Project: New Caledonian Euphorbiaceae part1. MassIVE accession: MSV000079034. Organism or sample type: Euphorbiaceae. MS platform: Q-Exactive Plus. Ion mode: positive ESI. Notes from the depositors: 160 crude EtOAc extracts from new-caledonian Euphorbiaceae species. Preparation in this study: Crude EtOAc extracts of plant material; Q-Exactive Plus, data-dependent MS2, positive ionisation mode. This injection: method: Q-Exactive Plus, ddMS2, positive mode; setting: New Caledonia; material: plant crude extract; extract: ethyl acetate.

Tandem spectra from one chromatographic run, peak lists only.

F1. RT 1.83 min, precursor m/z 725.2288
peakList = {57.0341: 9, 71.0497: 51, 83.0497: 4, 85.0288: 60, 129.0547: 12, 271.0595: 6, 283.0598: 90, 284.0633: 9, 295.0604: 6, 313.0703: 100, 314.0737: 11, 323.0911: 9, 337.0703: 72, 338.0739: 10, 349.0697: 11, 351.0853: 6, 361.0698: 16, 367.0812: 26, 379.0810: 35, 380.0845: 5, 397.0920: 29, 415.1018: 9}

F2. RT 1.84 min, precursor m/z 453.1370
peakList = {63.9672: 6, 63.9709: 1, 99.0099: 1, 114.0916: 1, 153.0183: 1, 163.0395: 1, 167.0337: 1, 173.9927: 3, 191.0348: 1, 198.8123: 1, 232.2765: 1, 315.8388: 1, 325.9988: 1, 438.1129: 16, 439.1164: 2, 453.1372: 100}

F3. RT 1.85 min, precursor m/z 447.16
peakList = {167.0337: 34, 185.0441: 3, 189.0520: 40, 205.0470: 41, 206.0509: 4, 235.0573: 7, 250.0809: 100, 251.0853: 11, 447.1623: 19}

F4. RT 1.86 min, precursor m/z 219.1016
peakList = {129.0699: 14, 131.0855: 26, 137.0598: 3, 141.0698: 17, 157.0648: 19, 158.0726: 6, 159.0804: 30, 161.0958: 3, 169.0646: 15, 170.0723: 6, 174.0675: 49, 175.0750: 12, 186.0674: 12, 187.0742: 3, 188.0833: 3, 189.0909: 100, 190.0945: 10, 191.1064: 5, 192.9620: 3, 201.0909: 37, 202.0946: 5, 219.1015: 43}

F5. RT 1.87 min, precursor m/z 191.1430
peakList = {69.0341: 8, 69.0704: 3, 81.0704: 2, 83.0496: 6, 93.0702: 3, 95.0858: 3, 107.0858: 16, 119.0857: 3, 121.0649: 3, 121.1014: 10, 131.0856: 5, 133.1012: 9, 135.0804: 7, 135.1166: 4, 145.1012: 3, 147.1167: 4, 149.0961: 3, 149.1324: 5, 158.1089: 3, 163.1481: 3, 173.1325: 12, 191.1429: 100}

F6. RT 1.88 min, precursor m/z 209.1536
peakList = {69.0705: 16, 81.0704: 16, 83.0496: 31, 93.0702: 14, 95.0859: 26, 97.0652: 14, 107.0858: 46, 109.0650: 12, 109.1015: 23, 111.0806: 14, 121.1013: 49, 125.0961: 18, 133.1012: 30, 135.0804: 12, 135.1168: 100, 149.1324: 34, 151.1117: 73, 153.0910: 22, 163.1481: 23, 173.1325: 23, 191.1429: 50, 209.1535: 32}

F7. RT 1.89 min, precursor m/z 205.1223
peakList = {55.0549: 5, 69.0340: 11, 83.0497: 7, 93.0702: 12, 107.0858: 16, 119.0857: 5, 121.0649: 19, 121.1012: 7, 123.0805: 7, 131.0856: 4, 133.1014: 4, 135.0805: 14, 135.1167: 13, 145.1012: 5, 149.0596: 7, 149.1324: 8, 159.1167: 24, 163.1116: 14, 177.1273: 100, 178.1307: 12, 187.1117: 7, 205.1222: 64}

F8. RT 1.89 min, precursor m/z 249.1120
peakList = {129.0699: 21, 131.0855: 35, 143.0857: 8, 145.0650: 8, 157.0646: 15, 159.0803: 81, 160.0838: 6, 161.0959: 24, 170.0721: 8, 171.0800: 20, 173.0597: 7, 187.0752: 55, 188.0791: 9, 189.0909: 30, 199.0755: 9, 203.0698: 6, 204.0779: 36, 205.0840: 7, 216.0780: 12, 221.1164: 8, 231.1015: 24, 249.1119: 100}

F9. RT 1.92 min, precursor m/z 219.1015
peakList = {129.0699: 13, 131.0490: 2, 131.0854: 28, 141.0696: 17, 157.0647: 18, 158.0726: 7, 159.0803: 29, 160.0517: 3, 161.0960: 4, 169.0644: 13, 170.0721: 6, 174.0673: 46, 175.0745: 12, 186.0674: 12, 187.0744: 3, 188.0822: 3, 189.0908: 100, 190.0942: 11, 191.1061: 6, 201.0909: 41, 202.0941: 4, 219.1013: 41}

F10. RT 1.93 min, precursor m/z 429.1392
peakList = {55.0549: 5, 83.0496: 48, 85.0287: 5, 114.0915: 4, 177.0185: 5, 181.0494: 7, 191.0341: 4, 205.0498: 2, 207.0648: 2, 209.0443: 100, 210.0480: 7, 219.0652: 2, 221.0444: 2, 233.0452: 8, 247.0598: 6, 251.0552: 4, 263.0551: 4, 267.1568: 2, 275.0552: 6, 293.0660: 2, 411.1976: 7}

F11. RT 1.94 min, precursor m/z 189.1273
peakList = {69.0340: 6, 84.0448: 4, 93.0701: 4, 105.0700: 11, 119.0856: 18, 129.0697: 4, 131.0854: 4, 133.0647: 4, 133.1009: 7, 143.0853: 6, 145.1011: 12, 147.0803: 22, 147.1167: 20, 156.0932: 17, 159.1167: 9, 160.0881: 3, 161.0958: 9, 161.1323: 12, 171.1165: 41, 172.1199: 4, 174.1037: 15, 189.1272: 100}

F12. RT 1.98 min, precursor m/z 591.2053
peakList = {64.9990: 6, 83.0107: 6, 84.0187: 4, 95.0107: 13, 96.0186: 7, 112.0135: 8, 113.0210: 20, 126.0290: 4, 157.0468: 2, 167.0326: 5, 185.0420: 37, 201.0367: 15, 203.0525: 9, 217.0468: 4, 232.0703: 100, 233.0756: 10, 365.1196: 12, 381.1158: 7, 407.1320: 10, 572.3781: 10, 573.3826: 3, 591.2040: 26}

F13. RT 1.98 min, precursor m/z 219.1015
peakList = {55.9350: 4, 129.0698: 12, 131.0855: 24, 133.1011: 4, 141.0698: 14, 157.0646: 16, 158.0726: 7, 159.0803: 29, 161.0961: 4, 169.0645: 12, 169.9659: 5, 170.0726: 5, 174.0675: 42, 175.0749: 11, 186.0672: 10, 189.0909: 100, 190.0944: 10, 191.1066: 6, 192.9619: 4, 201.0909: 35, 202.0939: 4, 219.1014: 42}

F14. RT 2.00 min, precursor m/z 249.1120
peakList = {129.0699: 22, 131.0855: 36, 143.0854: 9, 144.0569: 8, 145.0649: 7, 157.0646: 16, 159.0803: 78, 160.0837: 7, 161.0959: 23, 170.0722: 7, 171.0801: 16, 173.0596: 7, 187.0752: 57, 188.0793: 7, 189.0907: 29, 199.0751: 9, 204.0779: 34, 205.0841: 7, 216.0779: 13, 221.1166: 7, 231.1013: 22, 249.1118: 100}

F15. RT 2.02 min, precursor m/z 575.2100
peakList = {220.2379: 2, 225.8499: 2, 316.0661: 2, 397.1247: 14, 415.1327: 3, 443.1661: 9, 517.2610: 4, 575.2109: 100}

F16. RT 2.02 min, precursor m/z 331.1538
peakList = {91.0545: 13, 119.0492: 22, 137.0596: 95, 149.0595: 18, 151.0752: 100, 157.0649: 20, 161.0595: 18, 163.0752: 28, 167.0336: 11, 189.0909: 31, 195.0801: 24, 221.0598: 14, 221.0952: 16, 223.0749: 16, 225.0910: 16, 227.1064: 61, 253.0856: 30, 253.1220: 34, 255.1009: 31, 267.1010: 15, 285.1115: 21, 299.0188: 23}

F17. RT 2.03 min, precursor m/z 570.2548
peakList = {114.0915: 5, 187.0758: 4, 205.0475: 8, 219.1018: 3, 233.1175: 2, 249.1118: 100, 250.1149: 11}

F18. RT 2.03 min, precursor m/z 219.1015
peakList = {105.0701: 4, 129.0699: 14, 131.0855: 30, 133.1011: 5, 141.0698: 17, 145.1007: 4, 157.0647: 20, 158.0726: 7, 159.0804: 31, 169.0645: 14, 170.0720: 5, 174.0674: 45, 175.0749: 13, 186.0674: 13, 187.0745: 4, 189.0909: 100, 190.0942: 11, 191.1066: 7, 201.0908: 43, 201.1632: 4, 202.0942: 5, 219.1014: 45}

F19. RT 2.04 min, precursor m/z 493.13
peakList = {63.9023: 8, 167.0337: 4, 331.0803: 4, 343.0810: 100, 344.0844: 17, 355.0810: 6, 367.0788: 3, 369.0972: 21, 370.1020: 3, 373.0916: 75, 374.0952: 13, 383.1122: 25, 384.1159: 4, 393.0968: 4, 397.0913: 28, 398.0945: 5, 409.0918: 17, 410.0950: 3, 411.1057: 5, 421.0922: 12, 439.1009: 9, 457.1141: 3}

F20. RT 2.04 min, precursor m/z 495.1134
peakList = {69.0340: 4, 157.0495: 2, 167.0337: 100, 168.0370: 7, 175.0387: 4, 191.0337: 11, 193.0491: 4, 195.0286: 10, 197.0443: 8, 205.0494: 7, 207.0649: 3, 209.0441: 3, 215.0336: 3, 219.0648: 5, 221.0443: 4, 223.0597: 5, 233.0441: 17, 235.0595: 4, 245.0442: 6, 247.0596: 5, 251.0545: 3, 263.0547: 9}

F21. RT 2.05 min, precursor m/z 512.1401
peakList = {69.0340: 4, 167.0337: 100, 168.0368: 6, 191.0338: 10, 193.0497: 6, 195.0287: 12, 197.0443: 10, 205.0490: 7, 207.0655: 4, 209.0444: 3, 215.0331: 3, 219.0652: 7, 221.0448: 4, 223.0595: 10, 233.0442: 25, 234.0482: 3, 235.0600: 5, 245.0437: 8, 247.0595: 8, 251.0545: 11, 263.0546: 21, 275.0544: 3}

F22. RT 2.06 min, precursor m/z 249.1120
peakList = {105.0702: 10, 119.0857: 10, 129.0699: 23, 131.0855: 33, 143.0854: 9, 144.0565: 6, 147.1167: 20, 157.0647: 16, 159.0803: 67, 160.0838: 8, 161.0959: 24, 171.0802: 14, 173.0594: 7, 187.0752: 58, 188.0802: 7, 189.0908: 29, 199.0757: 8, 204.0777: 35, 205.0846: 7, 216.0784: 11, 231.1015: 20, 249.1119: 100}

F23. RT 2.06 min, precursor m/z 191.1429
peakList = {69.0340: 10, 69.0705: 6, 83.0496: 9, 93.0703: 7, 95.0857: 7, 105.0701: 10, 107.0857: 24, 119.0855: 9, 121.0651: 6, 121.1011: 20, 131.0855: 19, 133.1011: 26, 135.0803: 15, 135.1168: 6, 145.1012: 13, 147.1168: 12, 149.0960: 6, 149.1320: 7, 158.1086: 8, 163.0390: 9, 173.1324: 22, 191.1428: 100}

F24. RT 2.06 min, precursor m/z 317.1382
peakList = {91.0547: 9, 119.0492: 12, 121.0650: 11, 123.0441: 12, 129.0699: 12, 137.0596: 100, 147.0439: 17, 149.0596: 31, 151.0752: 60, 157.0646: 16, 175.0753: 33, 195.0804: 9, 213.0909: 12, 221.0598: 16, 221.0948: 9, 225.0905: 11, 234.9900: 18, 239.0698: 11, 253.0857: 20, 253.1220: 11, 258.0889: 8, 271.0960: 25}

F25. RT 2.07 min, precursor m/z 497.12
peakList = {69.0340: 5, 167.0338: 100, 168.0371: 53, 169.0387: 13, 175.0388: 5, 191.0338: 14, 192.0373: 10, 193.0516: 5, 195.0288: 13, 196.0322: 8, 197.0460: 7, 198.0480: 5, 205.0496: 9, 206.0530: 7, 219.0652: 5, 223.0608: 5, 233.0443: 18, 234.0477: 14, 235.0516: 4, 246.0480: 5, 263.0547: 6, 264.0578: 6}

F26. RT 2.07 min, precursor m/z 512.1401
peakList = {69.0341: 4, 167.0339: 100, 168.0372: 16, 175.0386: 3, 191.0339: 12, 193.0501: 4, 195.0290: 11, 197.0448: 10, 205.0492: 8, 207.0652: 3, 219.0653: 6, 221.0444: 5, 223.0600: 10, 233.0443: 27, 234.0481: 7, 235.0610: 5, 245.0444: 6, 247.0609: 7, 251.0549: 12, 252.0580: 3, 263.0550: 16, 264.0582: 5}

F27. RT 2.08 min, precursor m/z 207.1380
peakList = {64.0307: 33, 85.0288: 63, 95.0858: 51, 105.0701: 48, 107.0857: 80, 109.0650: 48, 119.0855: 62, 121.1011: 44, 123.0804: 57, 123.1168: 58, 145.1012: 21, 147.0802: 25, 147.1166: 80, 149.0960: 55, 151.0752: 30, 161.0595: 30, 161.1324: 57, 163.1115: 19, 175.0387: 20, 184.9690: 21, 189.1272: 80, 207.1376: 100}

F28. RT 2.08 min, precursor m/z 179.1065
peakList = {61.0113: 6, 79.0217: 5, 91.0546: 6, 93.0703: 12, 95.0860: 8, 105.0338: 7, 105.0701: 12, 107.0858: 34, 119.0854: 7, 121.0650: 6, 123.0805: 10, 133.1012: 56, 134.1046: 5, 134.9562: 22, 137.0596: 5, 147.0441: 6, 150.9510: 21, 152.9666: 9, 157.0109: 7, 161.0960: 27, 174.9848: 8, 179.1066: 100}

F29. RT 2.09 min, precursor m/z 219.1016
peakList = {129.0699: 14, 131.0854: 27, 141.0697: 17, 144.0573: 3, 157.0647: 17, 158.0723: 6, 159.0803: 33, 160.0835: 3, 161.0958: 3, 169.0643: 13, 170.0719: 6, 174.0674: 44, 175.0746: 13, 186.0673: 12, 187.0749: 5, 188.0832: 3, 189.0908: 100, 190.0940: 10, 191.1062: 6, 201.0908: 39, 202.0942: 4, 219.1014: 46}

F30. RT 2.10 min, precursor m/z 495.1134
peakList = {69.0339: 4, 153.0547: 3, 167.0338: 100, 168.0369: 7, 175.0388: 4, 191.0340: 11, 193.0496: 6, 195.0289: 14, 197.0448: 8, 205.0494: 8, 207.0651: 4, 209.0442: 4, 215.0344: 3, 219.0652: 6, 221.0439: 5, 223.0600: 4, 233.0443: 19, 235.0603: 4, 245.0445: 6, 247.0602: 4, 251.0551: 4, 263.0552: 6}

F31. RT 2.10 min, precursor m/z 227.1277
peakList = {64.0237: 3, 114.0915: 2, 121.0648: 2, 147.0803: 2, 151.0752: 4, 162.0676: 3, 163.0750: 3, 165.0547: 2, 166.0623: 10, 167.0698: 2, 168.0780: 8, 177.0909: 4, 178.0987: 39, 179.0702: 5, 179.1039: 6, 181.0857: 100, 182.0891: 9, 194.0937: 22, 195.0973: 3, 209.1170: 16, 210.1205: 2}

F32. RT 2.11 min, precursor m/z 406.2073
peakList = {85.0287: 8, 114.0915: 18, 168.0778: 3, 178.0986: 27, 179.1055: 5, 181.0857: 95, 182.0887: 8, 194.0938: 7, 195.1009: 5, 209.1170: 100, 210.1198: 8, 227.1274: 52, 228.1309: 5, 361.1275: 14}

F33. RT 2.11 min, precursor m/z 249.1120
peakList = {63.9623: 13, 128.0620: 7, 129.0699: 23, 131.0854: 38, 141.0699: 6, 143.0855: 9, 144.0570: 8, 145.0647: 7, 157.0648: 15, 159.0803: 80, 160.0838: 7, 161.0959: 28, 170.0723: 8, 171.0802: 18, 187.0752: 57, 189.0910: 32, 199.0745: 11, 204.0778: 36, 216.0782: 13, 221.1162: 8, 231.1014: 23, 249.1119: 100}

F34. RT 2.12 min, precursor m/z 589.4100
peakList = {167.0337: 2, 322.9847: 2, 589.4123: 100}

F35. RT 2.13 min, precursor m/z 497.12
peakList = {85.0288: 5, 157.0495: 3, 167.0338: 100, 168.0371: 51, 169.0385: 11, 181.0493: 8, 182.0528: 4, 205.0491: 2, 209.0446: 3, 210.0481: 2, 219.0649: 2, 221.0447: 2, 233.0440: 3, 234.0475: 2, 247.0599: 3, 248.0633: 3, 275.0544: 2, 276.0579: 3}

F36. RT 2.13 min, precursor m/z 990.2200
peakList = {85.0288: 3, 167.0338: 100, 168.0370: 11, 181.0494: 6, 205.0495: 2, 209.0443: 18, 210.0479: 3, 221.0445: 3, 233.0441: 4, 247.0600: 4, 251.0546: 2, 275.0547: 7, 293.0649: 3}

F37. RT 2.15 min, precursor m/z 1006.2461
peakList = {85.0288: 3, 167.0337: 100, 168.0371: 5, 181.0493: 7, 209.0441: 10, 221.0442: 3, 233.0443: 4, 247.0598: 5, 251.0545: 3, 263.0548: 2, 275.0544: 11, 293.0652: 5}

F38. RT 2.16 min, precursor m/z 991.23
peakList = {85.0288: 4, 167.0337: 100, 168.0371: 26, 169.0387: 4, 181.0494: 7, 209.0443: 19, 210.0475: 6, 233.0439: 3, 247.0600: 5, 251.0541: 2, 275.0551: 5, 276.0584: 3, 293.0660: 3}

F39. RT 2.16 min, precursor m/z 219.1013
peakList = {63.9106: 6, 129.0699: 13, 131.0493: 3, 131.0855: 27, 141.0698: 16, 157.0646: 18, 158.0725: 7, 159.0804: 29, 160.0519: 3, 161.0956: 4, 169.0645: 13, 170.0721: 5, 174.0674: 46, 175.0747: 14, 186.0674: 11, 188.0827: 3, 189.0908: 100, 190.0942: 11, 191.1067: 6, 201.0908: 42, 202.0942: 4, 219.1014: 42}

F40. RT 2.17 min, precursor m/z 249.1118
peakList = {129.0698: 19, 131.0854: 34, 143.0856: 9, 145.0648: 9, 157.0646: 18, 159.0802: 75, 160.0835: 8, 161.0958: 23, 170.0718: 8, 171.0801: 19, 173.0596: 8, 187.0751: 53, 188.0790: 7, 189.0908: 27, 198.0673: 6, 199.0746: 10, 204.0777: 36, 205.0840: 7, 216.0779: 14, 221.1169: 9, 231.1013: 22, 249.1118: 100}

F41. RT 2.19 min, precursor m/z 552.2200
peakList = {69.0340: 2, 81.0341: 5, 85.0287: 3, 97.0287: 3, 109.0287: 5, 121.0646: 2, 126.0311: 2, 127.0390: 3, 141.0544: 7, 165.0911: 5, 167.0338: 100, 168.0372: 15, 185.0441: 11, 186.0486: 2, 311.0763: 2}

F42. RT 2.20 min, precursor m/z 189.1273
peakList = {64.0865: 5, 84.0449: 6, 105.0701: 13, 119.0856: 18, 129.0699: 12, 131.0857: 10, 133.1012: 8, 143.0858: 8, 145.1008: 16, 147.0803: 12, 147.1167: 25, 156.0932: 30, 157.0642: 7, 159.1164: 14, 161.0593: 12, 161.0958: 22, 161.1320: 8, 171.1166: 58, 172.1199: 6, 174.0675: 14, 174.1037: 16, 189.1271: 100}

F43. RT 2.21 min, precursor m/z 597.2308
peakList = {114.0910: 2, 167.0331: 9, 175.0363: 100, 176.0403: 6, 204.0753: 24, 205.0466: 5, 217.0831: 12, 219.0622: 21, 352.1279: 5, 385.1250: 56, 386.1276: 8, 397.1256: 3, 399.1411: 61, 400.1445: 7, 401.1562: 3, 413.1590: 3, 415.1370: 2, 549.2086: 5, 597.2297: 62}

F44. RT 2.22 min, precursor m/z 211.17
peakList = {69.0704: 7, 71.0497: 10, 81.0703: 27, 93.0702: 28, 95.0858: 42, 99.0807: 13, 105.0700: 8, 107.0857: 45, 109.1013: 34, 119.0856: 15, 121.1012: 18, 123.1169: 19, 133.1012: 16, 135.1167: 88, 136.1200: 8, 149.1324: 13, 163.1479: 100, 164.1514: 11, 166.1306: 14, 175.1479: 26, 193.1587: 7, 211.1695: 12}

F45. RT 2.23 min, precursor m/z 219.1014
peakList = {63.9048: 6, 129.0698: 11, 131.0855: 29, 133.1012: 6, 141.0697: 15, 145.1008: 4, 157.0646: 17, 158.0725: 7, 159.0803: 29, 159.1165: 6, 169.0644: 14, 170.0723: 6, 174.0674: 44, 175.0752: 18, 186.0675: 10, 189.0908: 100, 190.0941: 12, 191.1060: 5, 201.0908: 39, 201.1634: 4, 202.0945: 5, 219.1013: 45}

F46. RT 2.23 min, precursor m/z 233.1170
peakList = {151.0751: 4, 158.0724: 3, 159.0805: 3, 172.0881: 22, 173.0601: 4, 173.0953: 6, 174.0676: 4, 174.1038: 22, 176.0830: 4, 177.0906: 5, 184.0882: 18, 188.0830: 73, 189.0892: 16, 190.0983: 6, 200.0830: 16, 202.0985: 7, 203.1064: 100, 204.1099: 12, 205.1221: 23, 215.1064: 44, 216.1098: 6, 233.1169: 63}

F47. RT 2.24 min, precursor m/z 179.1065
peakList = {59.0498: 2, 81.0701: 2, 91.0545: 4, 93.0702: 12, 95.0494: 3, 95.0858: 2, 105.0700: 8, 107.0857: 30, 109.1013: 3, 119.0856: 5, 121.0649: 6, 123.1167: 2, 133.1010: 53, 134.1044: 4, 134.9561: 3, 135.1164: 3, 137.0595: 3, 137.0958: 3, 150.9510: 3, 151.1112: 4, 161.0958: 25, 179.1064: 100}

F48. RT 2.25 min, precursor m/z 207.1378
peakList = {67.0548: 9, 69.0340: 9, 95.0859: 58, 105.0701: 11, 107.0858: 17, 109.0650: 8, 119.0856: 21, 121.0649: 11, 121.1013: 13, 123.0805: 57, 133.0648: 10, 147.1168: 17, 149.0960: 100, 150.0994: 9, 161.0595: 18, 161.0960: 8, 161.1323: 20, 163.1115: 20, 165.1274: 12, 171.1166: 9, 189.1272: 36, 207.1378: 57}

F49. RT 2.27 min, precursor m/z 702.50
peakList = {64.2644: 2, 702.4969: 100}

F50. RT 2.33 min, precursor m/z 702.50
peakList = {63.9407: 4, 63.9443: 1, 702.4968: 100}

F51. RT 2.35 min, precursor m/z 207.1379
peakList = {67.0548: 4, 93.0702: 4, 95.0859: 27, 105.0702: 6, 107.0858: 13, 109.0652: 6, 119.0856: 11, 121.1013: 8, 123.0806: 32, 123.1169: 5, 137.0958: 4, 147.0805: 3, 147.1168: 11, 149.0961: 100, 150.0992: 9, 151.0753: 6, 161.1325: 13, 165.1274: 8, 171.1166: 9, 189.1273: 30, 190.1305: 4, 207.1379: 52}

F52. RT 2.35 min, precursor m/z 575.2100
peakList = {60.9792: 1, 95.0037: 1, 114.0917: 2, 167.0339: 1, 173.9924: 3, 206.0192: 4, 229.1206: 1, 230.1270: 1, 273.1020: 1, 309.0585: 1, 351.0699: 3, 365.4486: 1, 367.0650: 2, 369.0788: 25, 370.0833: 1, 391.1748: 1, 560.1866: 6, 575.2098: 100}

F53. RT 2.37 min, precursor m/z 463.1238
peakList = {114.0914: 9, 286.0468: 5, 301.0701: 100, 302.0735: 13}

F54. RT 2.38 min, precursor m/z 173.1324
peakList = {67.0547: 1, 91.0544: 1, 105.0700: 1, 117.0702: 1, 119.0855: 4, 129.0698: 1, 131.0855: 21, 132.0889: 1, 133.1009: 1, 143.0852: 2, 144.0934: 2, 145.1011: 13, 146.1042: 1, 157.1006: 1, 158.1089: 21, 159.1123: 2, 171.1164: 1, 173.1323: 100}

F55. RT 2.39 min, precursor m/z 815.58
peakList = {814.5767: 100, 815.5803: 100}

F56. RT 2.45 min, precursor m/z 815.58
peakList = {64.0003: 1, 64.0051: 8, 64.0082: 2, 108.8816: 1, 111.8938: 1, 189.9060: 1, 200.1991: 1, 492.4182: 1, 573.4772: 1, 733.9615: 1, 778.1031: 1, 815.5790: 100}

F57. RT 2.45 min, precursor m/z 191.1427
peakList = {69.0340: 13, 69.0704: 6, 81.0703: 4, 83.0496: 12, 93.0702: 3, 105.0701: 3, 107.0857: 19, 119.0854: 4, 121.0648: 4, 121.1012: 11, 131.0854: 9, 133.1011: 21, 135.0804: 11, 135.1165: 3, 137.0958: 3, 145.1010: 4, 147.1163: 7, 149.0958: 5, 149.1322: 6, 158.1086: 5, 173.1323: 20, 191.1428: 100}

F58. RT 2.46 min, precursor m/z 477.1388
peakList = {103.0391: 6, 114.0913: 6, 147.0438: 11, 151.0387: 8, 165.0179: 19, 177.0179: 10, 183.0283: 8, 191.0334: 15, 193.0132: 7, 195.0285: 100, 196.0320: 6, 205.0487: 5, 215.0336: 8, 219.0284: 49, 220.0327: 5, 233.0442: 5, 243.0286: 15, 261.0388: 74, 262.0419: 6, 279.0492: 8, 297.0756: 7, 339.0865: 6}

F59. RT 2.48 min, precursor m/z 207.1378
peakList = {63.9418: 28, 69.0705: 15, 85.0288: 70, 95.0858: 25, 105.0701: 31, 107.0856: 27, 109.0650: 14, 119.0857: 50, 121.1013: 28, 123.0805: 45, 123.1168: 25, 133.1009: 22, 147.0804: 18, 147.1166: 78, 149.0959: 67, 151.0751: 22, 161.0594: 42, 161.0962: 23, 161.1322: 100, 184.9691: 35, 189.1271: 73, 207.1376: 93}

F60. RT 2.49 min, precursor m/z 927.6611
peakList = {927.6606: 100}

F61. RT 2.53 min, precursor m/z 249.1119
peakList = {129.0699: 22, 131.0855: 33, 141.0698: 7, 143.0855: 9, 145.0647: 9, 157.0647: 17, 159.0803: 75, 160.0836: 8, 161.0958: 25, 170.0722: 8, 171.0802: 17, 173.0596: 8, 187.0751: 53, 188.0797: 7, 189.0909: 32, 199.0753: 8, 204.0779: 33, 205.0843: 7, 216.0779: 11, 221.1166: 7, 231.1013: 21, 249.1119: 100}

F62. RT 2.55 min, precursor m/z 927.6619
peakList = {927.6606: 100}

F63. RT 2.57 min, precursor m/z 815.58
peakList = {783.1335: 1, 804.1564: 1, 815.5802: 100}
